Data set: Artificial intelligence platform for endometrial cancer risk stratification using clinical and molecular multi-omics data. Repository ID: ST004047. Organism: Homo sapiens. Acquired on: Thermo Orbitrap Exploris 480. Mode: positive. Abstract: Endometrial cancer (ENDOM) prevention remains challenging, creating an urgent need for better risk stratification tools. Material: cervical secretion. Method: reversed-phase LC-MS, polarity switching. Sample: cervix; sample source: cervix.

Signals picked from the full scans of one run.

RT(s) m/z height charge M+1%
207 188.071 1.2e7 1 12
210 268.104 7.4e6 1 11
210 296.215 1.1e7 2 35
210 591.421 5.7e6 1 33
212 246.170 8.6e6 1 13
214 261.131 7.2e6 1 10
216 98.975 9.1e6 - -
217 249.158 2.4e7 1 14
217 227.176 2.2e7 1 13
220 98.975 8.8e6 - -
226 102.128 7.0e6 - -
226 188.071 1.0e7 1 13
226 247.144 8.5e6 1 17
226 269.126 7.8e6 1 15
228 102.128 7.3e6 - -
232 209.126 1.8e7 1 10
232 102.128 8.8e6 - -
236 388.254 6.0e6 1 17
238 226.159 6.2e6 1 21
239 98.975 9.0e6 - -
240 118.123 6.8e6 - -
240 432.280 8.2e6 1 18
242 828.088 3.8e7 1 4
242 993.705 3.7e7 1 6
242 709.934 3.4e7 1 2
242 710.077 3.0e7 - -
242 621.318 2.8e7 - -
242 993.304 2.8e7 1 29
242 621.444 2.6e7 - -
242 828.422 2.5e7 - -
242 827.921 2.4e7 3 151
242 710.220 2.4e7 - -
242 709.791 2.1e7 1 9
242 621.193 1.8e7 2 63
242 994.106 1.7e7 1 2
242 621.569 1.7e7 - -
242 710.364 1.5e7 - -
242 140.002 1.2e7 1 5
242 827.754 1.1e7 1 60
242 993.104 1.1e7 - -
242 709.647 8.6e6 1 33
242 710.507 7.0e6 - -
242 621.068 6.5e6 1 15
242 997.901 6.5e6 - -
242 621.819 6.2e6 - -
242 79.018 5.1e6 - -
242 997.700 5.0e6 1 29
242 993.504 3.4e7 1 12
242 993.905 2.4e7 1 3
242 196.094 1.8e7 1 9
242 156.102 8.2e6 1 10
242 998.101 5.9e6 - -
242 694.928 4.8e6 - -
245 476.306 8.3e6 1 25
245 79.018 4.9e6 - -
246 102.128 1.2e7 - -
246 182.115 6.3e6 1 9
248 275.143 7.1e6 1 12
249 520.333 8.3e6 1 25
251 340.259 5.9e7 1 20
252 362.241 6.1e7 1 20
252 158.012 5.6e6 - -
252 564.359 8.4e6 1 27
256 608.385 5.7e6 1 33
257 102.128 1.3e7 - -
259 260.186 6.4e6 1 14
262 102.128 1.4e7 - -
264 223.142 9.5e6 1 9
270 475.325 3.5e7 1 26
270 453.343 2.9e7 1 27
275 266.137 5.6e6 1 14
278 210.110 4.2e7 1 10
278 170.118 3.6e7 1 9
278 102.128 2.0e7 - -
278 142.123 1.1e7 1 8
278 232.092 6.7e6 1 8
278 88.112 4.7e6 - -
282 98.975 6.1e6 - -
283 588.409 9.1e6 1 34
283 566.427 6.5e6 1 33
284 221.126 1.3e7 1 11
284 199.144 5.8e6 1 12
287 88.112 5.0e6 - -
289 102.128 2.1e7 - -
289 118.123 1.4e7 - -
292 88.112 5.3e6 - -
296 102.128 2.3e7 - -
296 88.112 5.7e6 - -
300 98.975 4.8e6 - -
302 74.060 4.7e6 - -
302 102.128 2.4e7 - -
305 253.109 1.2e7 2 22
305 254.108 7.9e6 2 27
305 505.210 6.1e6 1 24
305 239.092 5.3e6 1 12
306 102.128 2.3e7 - -
307 307.238 5.5e6 1 17
308 185.115 5.2e6 1 8
312 102.128 2.7e7 - -
321 605.389 6.4e6 2 62
